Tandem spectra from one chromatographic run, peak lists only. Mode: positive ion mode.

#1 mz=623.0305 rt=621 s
331.9446:9 351.9521:9 367.2146:6 393.9631:20 413.9711:9 415.9637:14 455.9831:12 475.9895:17 477.9836:43 540.0032:91 541.0031:11 558.0137:29 621.4482:6 623.0312:100

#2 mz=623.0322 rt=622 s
331.9424:12 351.9492:8 393.9649:19 413.9700:11 415.9645:8 455.9833:15 475.9879:18 477.9861:38 540.0040:87 541.0075:13 558.0135:33 621.4423:7 621.5009:7 623.0316:100

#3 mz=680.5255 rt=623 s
147.0953:8 374.2982:11 423.2671:10 424.2769:19 438.2968:13 485.3582:11 545.4858:9 611.4438:55 612.4421:24 613.4548:12 616.5328:23 677.5255:57 678.5334:29 680.5251:100

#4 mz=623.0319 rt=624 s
289.9299:6 331.9438:8 371.2128:11 393.9622:17 413.9721:11 415.9655:11 455.9844:15 475.9878:18 477.9845:32 540.0034:84 541.0073:11 558.0161:33 621.4609:6 623.0317:100

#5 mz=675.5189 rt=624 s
137.0419:5 310.2630:5 417.3019:50 418.3046:13 673.5477:100 675.5162:67

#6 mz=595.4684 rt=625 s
337.1660:32 338.1706:13 338.2018:8 339.1818:15 339.2141:23 341.1987:24 342.2426:7 343.2154:8 539.4420:10 592.4674:33 592.6780:40 593.4193:100 593.6810:13 595.4662:90

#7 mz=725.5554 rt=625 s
352.3156:2 416.3148:2 422.3019:2 469.3097:28 470.3137:7 471.3134:2 593.5071:2 654.5533:2 685.4350:3 686.4355:1 722.5612:6 723.5654:5 725.5569:100

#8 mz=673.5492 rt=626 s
310.2610:4 374.2657:4 375.2416:3 381.3388:2 382.3470:2 417.3023:25 418.3057:7 603.4260:2 611.4607:2 613.4779:2 670.5155:4 671.4890:16 671.5622:8 673.5438:100

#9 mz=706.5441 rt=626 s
111.0867:9 168.0783:12 374.2871:8 402.2956:25 403.2978:8 438.2926:21 439.2950:10 551.3232:11 607.3917:11 642.5439:25 643.5472:10 703.5613:19 704.5649:11 706.5424:100

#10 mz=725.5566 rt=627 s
469.3083:40 470.3133:11 471.3148:2 593.5076:3 685.4385:2 722.5608:4 723.5560:3 725.5563:100

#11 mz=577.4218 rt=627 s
95.0533:16 107.0564:7 123.0882:7 135.0900:6 159.0949:8 262.2369:7 321.1727:7 323.1855:23 325.2036:16 574.4426:11 574.4943:14 575.4305:15 575.4907:25 577.4219:100

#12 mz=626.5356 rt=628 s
84.9953:14 311.2115:8 367.2693:18 369.2284:9 563.4431:32 564.4455:27 565.4540:14 623.0342:50 623.4637:57 623.5099:23 624.0333:18 624.4679:56 624.5095:30 626.5355:100

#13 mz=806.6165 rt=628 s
184.0513:1 803.6067:3 804.6069:2 806.6158:100

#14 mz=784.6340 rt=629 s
259.2262:18 276.2538:100 277.2561:21 294.2653:12 328.3097:22 329.3142:6 424.3715:16 586.5539:35 587.5583:19 588.5675:9 604.5653:22 605.5667:12 766.6207:13 767.6252:8

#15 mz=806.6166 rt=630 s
496.3179:1 803.6070:1 804.5991:1 806.6160:100

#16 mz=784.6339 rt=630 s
259.2262:18 276.2543:100 277.2568:19 294.2669:12 328.3095:20 329.3114:6 424.3720:13 586.5552:34 587.5583:14 588.5648:9 604.5663:18 605.5703:10 766.6219:11 767.6260:7

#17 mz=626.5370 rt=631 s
84.9934:23 297.1936:8 311.2104:12 369.2286:13 371.2104:9 541.0042:9 563.4443:18 565.4572:11 623.0314:50 623.4664:38 624.0365:26 624.4637:25 624.5165:27 626.5333:100

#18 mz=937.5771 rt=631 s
492.2056:9 556.1934:11 595.2208:8 609.2350:15 627.2461:100 628.2486:32 629.2313:28 630.2297:10 631.2233:7 659.2726:32 660.2758:17 661.2708:7 806.6193:9 937.5721:10

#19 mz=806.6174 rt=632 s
128.1135:1 184.0506:1 803.6135:2 804.6086:1 804.6702:1 806.6174:100

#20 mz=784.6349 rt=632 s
259.2261:24 260.2299:7 276.2545:100 277.2572:23 294.2675:9 328.3120:18 329.3139:7 424.3701:16 586.5582:26 587.5579:14 588.5676:8 604.5647:13 605.5705:7 766.6188:12

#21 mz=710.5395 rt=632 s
165.0665:3 454.2913:55 455.2967:13 456.2914:5 495.2638:3 551.3200:3 607.3842:4 641.5120:4 663.4585:2 664.4633:3 707.5341:5 707.5851:6 708.5547:4 710.5380:100

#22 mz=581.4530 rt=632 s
323.1868:95 324.1899:17 325.2023:22 326.2049:6 327.2192:7 579.4368:74 581.4529:100

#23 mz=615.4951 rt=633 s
327.2171:1 356.1621:1 357.2308:4 358.2348:1 359.2449:7 360.2434:1 363.2734:1 597.4841:2 612.4218:1 612.4677:4 613.4811:20 615.4944:100

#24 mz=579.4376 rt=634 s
323.1863:100 324.1891:23 325.2017:39 326.2064:6 327.2178:7 577.4100:6 577.4559:5 579.4355:76

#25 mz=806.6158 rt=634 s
175.1286:1 184.0500:1 333.2684:1 361.2567:1 369.3415:1 383.3614:2 496.3168:1 610.5535:1 803.5427:2 803.6050:5 804.5500:1 804.6184:3 804.6972:2 806.6159:100

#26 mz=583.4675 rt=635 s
325.2033:17 326.2054:5 327.2155:9 329.2022:3 331.2143:11 580.4415:11 580.6278:2 581.3363:2 581.4513:37 583.4681:100

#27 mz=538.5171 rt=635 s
252.2529:12 264.2531:100 265.2557:21 282.2652:21 283.2701:5 536.6094:11

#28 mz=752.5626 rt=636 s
133.0730:7 161.1061:7 203.1583:11 269.2130:7 294.3060:7 307.2858:10 361.2637:100 362.2659:14 383.3606:9 392.2807:27 393.2837:9 611.5332:12 613.4608:7 752.5591:11

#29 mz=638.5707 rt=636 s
84.9940:26 121.0746:30 163.0892:27 287.2187:29 295.1758:36 381.2775:25 383.2112:58 383.2469:24 572.5005:23 581.4500:38 635.4992:33 635.5416:56 636.5060:100 636.6213:27

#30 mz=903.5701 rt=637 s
503.2388:11 537.2484:17 538.2563:40 539.2585:12 565.2433:29 566.2495:12 581.2748:14 607.2567:21 624.2557:11 625.2654:100 626.2699:44 885.5609:31 886.5623:18 903.5686:83

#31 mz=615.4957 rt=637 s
357.2297:11 359.2442:5 557.4526:4 612.4772:7 612.5170:7 613.4789:83 615.4943:100

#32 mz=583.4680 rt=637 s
325.2021:47 326.2062:11 327.2186:14 328.2214:5 331.2154:7 580.4424:11 581.4181:100 583.4662:70

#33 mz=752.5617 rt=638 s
107.0551:9 121.0718:11 147.0912:10 203.1624:11 307.2885:10 361.2640:100 362.2662:23 363.2710:9 392.2840:20 497.3486:9 611.5367:9 612.5392:7 749.5706:9 750.5729:12

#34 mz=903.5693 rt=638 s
537.2436:21 538.2552:42 565.2432:34 581.2770:19 607.2562:22 608.2578:11 624.2478:11 625.2673:100 626.2722:44 627.2660:15 885.5615:29 886.5657:12 901.6932:9 903.5734:85

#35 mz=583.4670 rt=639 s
145.0762:7 323.1850:6 324.1936:14 325.2026:37 326.2059:8 327.2202:16 328.2241:9 329.1978:7 511.3733:7 515.4426:7 580.6379:14 581.4545:93 581.6417:14 583.4677:100

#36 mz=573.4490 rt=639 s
145.0701:1 159.0930:2 193.0633:1 286.2289:1 291.1767:1 315.1825:1 315.2143:1 437.1904:1 570.4621:2 571.2738:1 571.3699:1 571.4348:12 571.5298:1 573.4470:100

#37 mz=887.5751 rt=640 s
531.2382:8 548.2419:7 549.2470:15 550.2504:6 559.2346:6 591.2604:77 592.2638:27 593.2670:7 608.2626:27 609.2698:100 610.2727:40 611.2800:7 869.5605:5 887.5748:58

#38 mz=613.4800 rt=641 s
105.0382:4 107.0540:3 237.0923:3 294.2668:11 312.2803:3 355.2155:9 357.2298:42 358.2350:9 359.2311:11 361.2207:3 610.4809:8 610.6140:3 611.4624:54 613.4785:100

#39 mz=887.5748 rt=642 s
531.2352:10 532.2395:5 549.2486:7 559.2334:9 591.2594:100 592.2622:39 593.2682:8 608.2626:16 609.2706:49 610.2730:18 869.5637:10 870.5659:6 887.5739:27

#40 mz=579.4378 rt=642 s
323.1858:100 324.1897:25 325.2012:14 327.2177:4 577.4186:6 579.4362:11

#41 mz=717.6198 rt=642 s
108.0175:27 323.1855:8 349.1884:5 352.3112:100 353.3147:24 398.3025:8 416.3121:99 417.3141:23 418.3146:6

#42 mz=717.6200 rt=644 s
90.0038:4 108.0170:23 334.2985:4 349.1854:5 352.3105:100 353.3147:21 398.3005:9 416.3125:86 417.3172:23 418.3129:8

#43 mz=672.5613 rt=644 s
108.0168:21 334.3007:7 352.3111:100 353.3136:21 398.3053:7 416.3125:40 417.3136:11

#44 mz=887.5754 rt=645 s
531.2355:11 532.2444:4 549.2469:6 559.2332:7 591.2589:100 592.2620:42 593.2652:8 608.2621:15 609.2708:47 610.2739:19 611.2811:4 869.5618:10 870.5645:9 887.5741:27

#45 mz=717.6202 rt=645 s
108.0176:28 147.0918:4 334.3002:5 349.1878:23 352.3116:100 353.3127:24 369.3427:12 398.3062:8 416.3121:79 417.3161:22 418.3163:6 715.5831:8

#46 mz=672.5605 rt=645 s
108.0170:23 334.3013:6 352.3117:100 353.3161:23 416.3123:33 417.3160:9 422.3007:5 606.5450:4 612.5297:6 669.4902:6 669.5410:7 670.5595:8

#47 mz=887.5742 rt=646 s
531.2371:12 549.2476:9 559.2330:9 591.2597:100 592.2633:42 593.2659:8 608.2623:15 609.2700:50 610.2729:19 869.5618:10 870.5646:7 887.5734:24

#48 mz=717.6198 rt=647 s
108.0180:24 184.0537:6 349.1877:68 350.1925:10 352.3110:100 353.3176:26 354.3170:6 369.3426:11 370.3431:8 398.2965:6 416.3122:92 417.3155:24 418.3148:6 715.5844:14

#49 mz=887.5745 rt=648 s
531.2364:12 532.2402:4 549.2474:8 559.2318:9 591.2596:100 592.2627:41 593.2658:8 608.2629:15 609.2704:49 610.2738:18 869.5634:11 870.5664:7 885.5590:7 887.5730:27

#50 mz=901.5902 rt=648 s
531.2371:9 559.2329:9 560.2385:4 563.2635:11 564.2657:4 591.2593:100 592.2632:38 593.2658:7 622.2800:11 623.2860:30 624.2884:11 869.5636:16 870.5668:12 901.5888:29

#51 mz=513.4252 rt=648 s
109.0335:2 228.2088:2 254.2333:4 256.2475:18 257.2480:3 282.2675:2 283.2503:11 284.2595:3 311.2853:2 339.3743:2 356.3757:5 444.3108:2 510.5743:3 513.4246:100

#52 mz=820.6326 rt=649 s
184.0532:1 635.5413:1 753.5599:1 754.5526:1 759.5299:2 760.5342:1 817.6348:1 818.6263:1 820.6328:100

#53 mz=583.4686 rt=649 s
264.2514:21 266.2684:23 282.2653:27 284.2810:12 300.2767:25 308.2824:21 318.2885:11 327.2178:20 548.5406:8 564.5347:13 566.5495:29 567.5500:13 581.4531:27 583.4690:100

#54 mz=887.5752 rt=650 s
531.2371:12 532.2398:4 549.2476:9 559.2325:9 591.2598:100 592.2628:41 593.2657:8 608.2626:14 609.2706:47 610.2740:19 869.5635:11 870.5662:7 887.5748:25

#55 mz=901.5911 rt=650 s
531.2366:11 559.2285:9 563.2617:17 564.2656:5 591.2595:100 592.2632:44 593.2671:8 622.2768:10 623.2869:31 624.2903:13 625.2668:8 869.5630:13 870.5687:11 901.5900:29

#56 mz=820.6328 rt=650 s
184.0513:1 237.0580:1 613.5606:1 636.5401:1 759.5352:2 760.5458:1 817.6055:1 817.6514:1 818.6144:1 818.6871:1 820.6325:100

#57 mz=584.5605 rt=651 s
264.2521:65 266.2706:42 282.2663:100 284.2816:32 300.2768:100 308.2814:26 318.2925:32 327.2190:87 328.2223:19 548.5380:24 566.5516:94 567.5507:56 581.4543:42 582.4694:28

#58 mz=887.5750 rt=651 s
531.2372:12 532.2402:5 549.2476:9 559.2328:10 591.2601:100 592.2629:42 593.2656:9 608.2632:14 609.2706:50 610.2737:19 869.5637:9 870.5673:7 887.5743:23

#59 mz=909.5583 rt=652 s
537.2247:26 538.2261:10 555.2348:25 556.2368:5 581.2161:15 582.2183:6 587.2623:17 588.2614:7 613.2408:18 614.2476:8 631.2535:100 632.2577:46 633.2598:9 909.5563:99

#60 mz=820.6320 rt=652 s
128.1154:3 146.9552:1 224.1790:2 383.3580:2 622.5505:2 624.5667:2 625.5714:2 759.5379:6 760.5402:2 817.6348:2 817.7150:2 818.6151:6 818.6998:3 820.6325:100

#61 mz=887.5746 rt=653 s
531.2368:12 532.2393:5 549.2467:9 559.2319:9 591.2598:100 592.2628:42 593.2654:8 608.2625:14 609.2697:49 610.2729:18 869.5629:10 870.5684:7 887.5743:26

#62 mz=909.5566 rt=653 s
511.2434:4 537.2261:20 538.2275:9 555.2365:19 556.2391:7 581.2170:15 582.2194:4 587.2614:12 613.2414:18 614.2455:7 631.2534:100 632.2560:43 633.2576:10 909.5557:87

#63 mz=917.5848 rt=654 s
551.2659:100 552.2653:52 553.2706:24 579.2661:8 591.2541:9 607.2549:7 638.2679:8 639.2817:39 640.2856:12 641.2629:18 830.5697:10 885.5491:8 915.5934:6 917.5889:54

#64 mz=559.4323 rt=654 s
139.0463:2 235.1138:2 277.0953:2 302.2719:6 303.1806:9 304.1807:6 309.2001:2 441.2264:2 461.2444:2 503.2455:2 556.3861:2 556.5416:2 557.4498:16 559.4304:100

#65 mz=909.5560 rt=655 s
537.2224:24 538.2255:10 555.2316:22 556.2378:8 581.2148:16 582.2167:5 587.2611:16 588.2679:6 613.2398:17 614.2449:6 631.2520:100 632.2552:32 633.2587:8 909.5565:90

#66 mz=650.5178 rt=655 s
169.0479:1 330.2645:11 331.2667:3 332.2762:2 348.2790:2 394.2664:25 395.2722:5 586.5164:31 587.5204:14 588.5228:5 647.4360:2 647.5559:4 648.5132:2 650.5165:100

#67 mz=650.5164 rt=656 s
113.0299:2 137.0541:2 330.2657:14 331.2655:3 332.2785:4 333.2843:2 394.2675:25 395.2699:8 586.5158:38 587.5182:17 588.5204:4 635.4979:2 647.4978:2 650.5166:100

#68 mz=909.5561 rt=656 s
537.2239:26 538.2286:9 555.2361:20 556.2393:7 581.2153:17 582.2167:6 587.2640:14 588.2614:6 613.2431:17 614.2467:8 631.2529:100 632.2571:40 633.2614:11 909.5579:82

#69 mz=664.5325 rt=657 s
136.0453:4 206.1316:5 279.1062:5 344.2830:11 345.2902:5 408.2831:39 409.2891:10 410.2898:4 600.5287:32 601.5319:13 661.4823:5 661.5272:5 662.5019:3 664.5323:100

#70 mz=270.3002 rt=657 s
84.0486:2 85.0645:2 95.0511:2 97.0707:2 102.0987:3 186.1996:30 187.2052:2 226.2365:16 230.1212:5 254.2343:2 268.2450:3 270.3002:100

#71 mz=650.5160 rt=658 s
113.0303:4 330.2655:14 331.2701:6 332.2788:5 333.2824:2 348.2781:3 394.2671:29 395.2707:7 396.2713:2 586.5171:44 587.5190:17 588.5222:3 650.5159:100

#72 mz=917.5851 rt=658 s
552.2704:11 565.2421:9 579.2595:38 580.2614:16 606.2482:7 607.2548:27 608.2573:12 639.2816:69 640.2849:30 799.5541:8 885.5574:46 886.5603:29 887.5614:7 917.5848:100

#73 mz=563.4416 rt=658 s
95.0165:14 107.0563:2 119.0556:2 135.0882:2 145.0734:2 147.0908:2 159.0910:2 282.2644:2 307.1898:46 308.1951:15 309.2037:2 560.5178:6 561.3632:3 563.4418:100

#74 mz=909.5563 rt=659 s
537.2266:27 538.2280:10 555.2354:19 556.2361:7 581.2086:14 587.2617:15 588.2664:6 613.2430:19 614.2433:8 629.2249:7 631.2535:100 632.2553:51 633.2534:6 909.5553:91

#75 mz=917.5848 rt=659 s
503.2413:9 552.2704:14 565.2421:14 579.2595:41 580.2632:22 606.2477:9 607.2546:32 608.2587:11 639.2820:76 640.2837:32 799.5559:9 885.5588:48 886.5605:30 917.5840:100

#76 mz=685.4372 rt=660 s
685.4369:100

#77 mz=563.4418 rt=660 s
95.0165:15 96.0201:3 109.0347:2 119.0567:2 285.2071:3 307.1909:46 308.1941:11 563.4399:100

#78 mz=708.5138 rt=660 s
439.1978:14 440.2007:5 495.2617:72 496.2655:25 497.2680:5 551.3259:91 552.3295:41 553.3312:7 607.3903:100 608.3935:45 609.3962:9 663.4539:86 664.4573:42 665.4633:10

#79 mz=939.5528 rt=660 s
555.1874:7 574.2390:6 601.2286:100 602.2292:44 603.2264:17 628.2169:7 629.2245:24 630.2284:14 660.2406:12 661.2476:15 662.2448:7 879.5397:8 880.5309:6 939.5540:8

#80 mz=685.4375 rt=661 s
685.4376:100

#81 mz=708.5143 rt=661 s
439.1974:15 440.2025:4 495.2621:83 496.2654:26 497.2678:4 551.3265:100 552.3299:38 553.3347:7 607.3905:97 608.3940:40 609.3963:8 663.4543:76 664.4582:36 665.4611:8

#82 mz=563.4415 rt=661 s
95.0161:6 131.0575:3 133.0729:3 145.0750:2 147.0895:2 159.0928:2 173.1116:3 187.1263:2 282.2667:2 307.1913:23 308.1964:6 560.5271:3 561.4020:2 563.4408:100

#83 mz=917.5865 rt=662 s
551.2618:18 552.2729:29 565.2436:17 579.2623:44 580.2631:31 593.2410:10 607.2558:30 608.2531:11 639.2804:79 640.2853:34 643.2794:13 885.5556:39 886.5644:22 917.5856:100

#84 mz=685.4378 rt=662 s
685.4376:100

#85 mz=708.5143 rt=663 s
439.1975:16 495.2623:88 496.2650:29 497.2675:5 551.3265:100 552.3293:39 553.3344:7 607.3905:95 608.3937:41 609.3985:7 663.4543:73 664.4572:34 665.4622:8

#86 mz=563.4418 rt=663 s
107.0548:3 133.0739:3 145.0745:3 147.0927:2 159.0928:3 173.1105:3 197.1107:2 307.1897:12 308.1966:4 310.2960:3 560.5173:6 561.3958:3 561.4521:4 563.4418:100

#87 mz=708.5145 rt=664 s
439.1982:14 440.2017:5 495.2621:99 496.2650:33 497.2648:5 551.3270:99 552.3325:41 607.3918:100 608.3913:35 609.3976:9 639.4957:9 663.4537:85 664.4605:43 665.4634:9

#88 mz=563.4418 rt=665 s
107.0551:11 119.0589:4 133.0744:6 159.0922:8 187.1269:5 307.1912:30 308.1921:6 309.2028:4 310.2961:5 560.5177:53 561.4003:7 561.4470:12 561.5174:16 563.4413:100

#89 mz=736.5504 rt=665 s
74.0605:10 271.2291:5 369.3473:8 416.3072:29 417.3150:10 480.3069:46 481.3100:11 614.5411:5 669.5425:35 670.5516:16 672.5563:40 673.5563:8 674.5664:5 736.5574:100

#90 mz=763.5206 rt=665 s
83.0511:11 101.0396:100 102.0979:26 158.9393:8 334.3003:8 377.2241:29 378.2233:18 379.2280:8 563.4435:10 639.5105:9 759.5999:9 760.5921:48 760.6562:20 761.5958:18

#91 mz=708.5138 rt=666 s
439.2003:16 495.2628:86 496.2658:30 497.2736:6 551.3269:100 552.3300:28 553.3282:8 607.3904:78 608.3965:44 609.4012:12 639.4967:17 663.4537:65 664.4557:38 665.4559:8

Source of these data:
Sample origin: Sarcophyton glaucum
Instrument: maXis
Material: soft coral crude extract
Setting: Short Drop-Off
Latitude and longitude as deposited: 7.27 N, 134.53 E
Strain: S. glaucum clade F
Method: C18 reverse phase, ESI positive, maXis
Extract: dichloromethane-methanol (1:1)
Dataset: Sarcophyton coral samples from Palau
Repository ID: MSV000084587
